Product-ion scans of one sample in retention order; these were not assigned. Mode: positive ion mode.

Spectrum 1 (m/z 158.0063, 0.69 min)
strong (>30%): 79.0229 106.9944
medium (5-30%): 113.9656 141.9613 125.0046 128.9531 116.9770 97.9704 158.0052 139.9870 146.9628 81.0199 84.9622 72.9382

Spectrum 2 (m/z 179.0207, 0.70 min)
strong (>30%): 141.9610 101.0052 159.9716
medium (5-30%): 97.9699 113.9645 163.0431 158.0061 158.9638 131.9762 72.9389 106.9927 128.9525 162.9755 130.9684

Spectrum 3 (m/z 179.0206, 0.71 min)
strong (>30%): 101.0051 141.9612 159.9720
medium (5-30%): 97.9700 113.9668 158.0051 163.0419 158.9695 139.9668 131.9783 72.9380 162.9768 176.9733 90.9493

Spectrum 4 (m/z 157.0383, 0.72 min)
strong (>30%): 79.0225
medium (5-30%): 106.9932 116.9785 125.0056 113.9650 141.9605 128.9519 97.9699 117.9372 101.0055 146.0094
weak (<5%): 131.9768 72.9377 116.0072

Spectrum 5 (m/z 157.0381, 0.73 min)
strong (>30%): 79.0231
medium (5-30%): 106.9951 125.0069 141.9614 113.9660 116.0060 116.9776 128.9518 81.0181
weak (<5%): 135.9492 131.9778 117.9360 130.9705 78.9982

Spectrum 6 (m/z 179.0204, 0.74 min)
strong (>30%): 101.0046 141.9610 159.9712
medium (5-30%): 158.0049 97.9701 113.9651 163.0433 158.9668 106.9942 125.0055 72.9400 128.9523 176.9728 142.9637

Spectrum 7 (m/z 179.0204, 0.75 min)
strong (>30%): 101.0050 141.9615
medium (5-30%): 159.9721 158.0070 163.0432 113.9647 97.9711 162.9774 106.9944 116.0067 158.9633 103.0001 125.0049 139.9652

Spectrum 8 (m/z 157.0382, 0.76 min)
strong (>30%): 79.0229
medium (5-30%): 106.9944 116.9784 125.0046 141.9620 113.9664 116.0073 128.9534 101.0069
weak (<5%): 81.0180 97.9712 80.0260 135.9478 90.9512

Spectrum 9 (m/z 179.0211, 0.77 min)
strong (>30%): 101.0051 141.9614 159.9726
medium (5-30%): 158.0049 113.9656 97.9712 106.9947 163.0429 131.9757 176.9740 128.9524 125.0069 72.9388 116.0072

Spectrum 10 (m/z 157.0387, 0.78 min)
strong (>30%): 79.0229
medium (5-30%): 106.9932 125.0062 141.9597 116.9786 113.9650 116.0066 81.0186 128.9513 146.0110
weak (<5%): 117.9374 97.9701 80.0235 131.9739

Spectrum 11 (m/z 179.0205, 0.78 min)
strong (>30%): 101.0051 141.9601 159.9723
medium (5-30%): 163.0412 158.0050 97.9701 113.9644 106.9938 116.0075 125.0113 131.9759 176.9725 162.9785 72.9388

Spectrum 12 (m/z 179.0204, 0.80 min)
strong (>30%): 101.0050 141.9614
medium (5-30%): 159.9728 158.0061 163.0419 113.9654 97.9700 146.0084 158.9656 106.9928 176.9760 162.9763 103.0007 176.0742

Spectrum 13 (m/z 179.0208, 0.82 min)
strong (>30%): 101.0045 141.9611
medium (5-30%): 159.9726 163.0421 97.9693 158.0056 146.0101 113.9663 125.0095 162.9776 106.9940 116.0059 128.9532 158.9649

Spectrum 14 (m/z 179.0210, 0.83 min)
strong (>30%): 101.0050 141.9607
medium (5-30%): 159.9722 158.0066 163.0434 113.9657 97.9705 162.9764 125.0072
weak (<5%): 146.0095 119.0505 106.9949 131.9770 158.9648

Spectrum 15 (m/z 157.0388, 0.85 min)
strong (>30%): 79.0231
medium (5-30%): 106.9940 141.9614 116.0067 81.0202 125.0053 116.9791 128.9513 113.9639 146.0105
weak (<5%): 80.0237 97.9700 155.0384 90.9485

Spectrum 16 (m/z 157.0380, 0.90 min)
strong (>30%): 79.0230
medium (5-30%): 125.0081 106.9941 81.0203 141.9609 116.0089 128.9506 116.9789
weak (<5%): 113.9664 97.9712 117.9363 146.0087 137.0020 90.9491

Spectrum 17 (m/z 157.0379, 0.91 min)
strong (>30%): 79.0228
medium (5-30%): 106.9941 125.0081 116.9784 113.9659 141.9602 116.0082 146.0082 81.0184
weak (<5%): 128.9532 80.0240 116.9949 72.9386 153.0580

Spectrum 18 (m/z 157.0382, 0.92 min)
strong (>30%): 79.0232
medium (5-30%): 106.9948 125.0074 141.9614 116.0075 116.9780 113.9653 146.0087
weak (<5%): 81.0189 128.9528 80.0243 155.0386 118.9455 97.9720

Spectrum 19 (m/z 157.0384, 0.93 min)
strong (>30%): 79.0231
medium (5-30%): 106.9937 125.0084 116.0064 146.0103 116.9784 81.0191 141.9628 113.9659
weak (<5%): 128.9519 79.0003 101.0061 80.0257 97.9702

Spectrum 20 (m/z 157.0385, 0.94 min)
strong (>30%): 79.0232
medium (5-30%): 106.9937 125.0052 116.0081 141.9624 81.0191 116.9779 80.0257
weak (<5%): 97.9710 146.0087 128.9540 113.9636 72.9404 131.9780

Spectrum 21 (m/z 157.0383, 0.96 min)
strong (>30%): 79.0229
medium (5-30%): 106.9938 125.0067 141.9616 116.9782 116.0073 146.0102 81.0196
weak (<5%): 113.9642 155.0361 128.9555 80.0250 97.9696 101.0054

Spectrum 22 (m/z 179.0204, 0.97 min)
strong (>30%): 101.0051 141.9613
medium (5-30%): 159.9714 163.0427 158.0060 113.9653 97.9696 106.9933 146.0094 162.9745 176.9733 128.9526 125.0095 158.9661

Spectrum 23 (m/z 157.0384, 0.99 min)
strong (>30%): 79.0232
medium (5-30%): 106.9948 125.0065 81.0188 141.9602 116.0076 113.9650 116.9787
weak (<5%): 80.0273 128.9551 146.0123 155.0358 130.9717 72.9381

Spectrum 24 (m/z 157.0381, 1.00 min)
strong (>30%): 79.0232
medium (5-30%): 106.9940 125.0074 116.9791 113.9658 81.0186 146.0083 141.9612
weak (<5%): 128.9525 116.0080 97.9716 155.0359 80.0234 131.9775

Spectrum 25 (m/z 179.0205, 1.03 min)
strong (>30%): 101.0050 141.9614
medium (5-30%): 159.9724 163.0415 158.0053 97.9704 113.9662 146.0096 162.9777 106.9931 125.0062 128.9530 116.0071 72.9397

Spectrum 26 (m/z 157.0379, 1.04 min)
strong (>30%): 79.0231
medium (5-30%): 106.9937 113.9647 125.0070 116.0075 141.9606 81.0181 116.9782 146.0090
weak (<5%): 80.0264 97.9700 131.9759 128.9538 155.0376

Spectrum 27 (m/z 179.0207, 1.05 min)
strong (>30%): 101.0051 141.9615
medium (5-30%): 159.9729 163.0421 158.0061 113.9661 97.9704 106.9948 103.0012 119.0522 125.0070 102.0068
weak (<5%): 162.9753 176.9742

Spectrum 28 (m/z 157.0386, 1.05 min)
strong (>30%): 79.0227
medium (5-30%): 106.9932 125.0053 116.9780 141.9629
weak (<5%): 80.0274 113.9659 81.0192 72.9385 116.0086 128.9535 84.9612 97.9693 137.0045

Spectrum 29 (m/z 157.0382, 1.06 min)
strong (>30%): 79.0227
medium (5-30%): 106.9941 141.9600 116.0064 116.9767 113.9657 125.0058 81.0191
weak (<5%): 80.0238 97.9700 131.9756 146.0144 155.0350 147.0096

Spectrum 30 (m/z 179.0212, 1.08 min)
strong (>30%): 101.0050 141.9605
medium (5-30%): 159.9721 163.0421 158.0063 113.9661 97.9703 125.0098 106.9944 119.0519 176.9747 146.0103 116.0070 128.9524

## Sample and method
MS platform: Maxis II HD Bruker q-TOF
Study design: A spectral library dataset of NIH natural products plate 15 acquired with different MS/MS precursor filtering (isolation) windows from 0.5 to 10 Da. The design tests how window width affects acquisition; blanks are included.
Run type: blank
Method: filtering window 10 Da
Study: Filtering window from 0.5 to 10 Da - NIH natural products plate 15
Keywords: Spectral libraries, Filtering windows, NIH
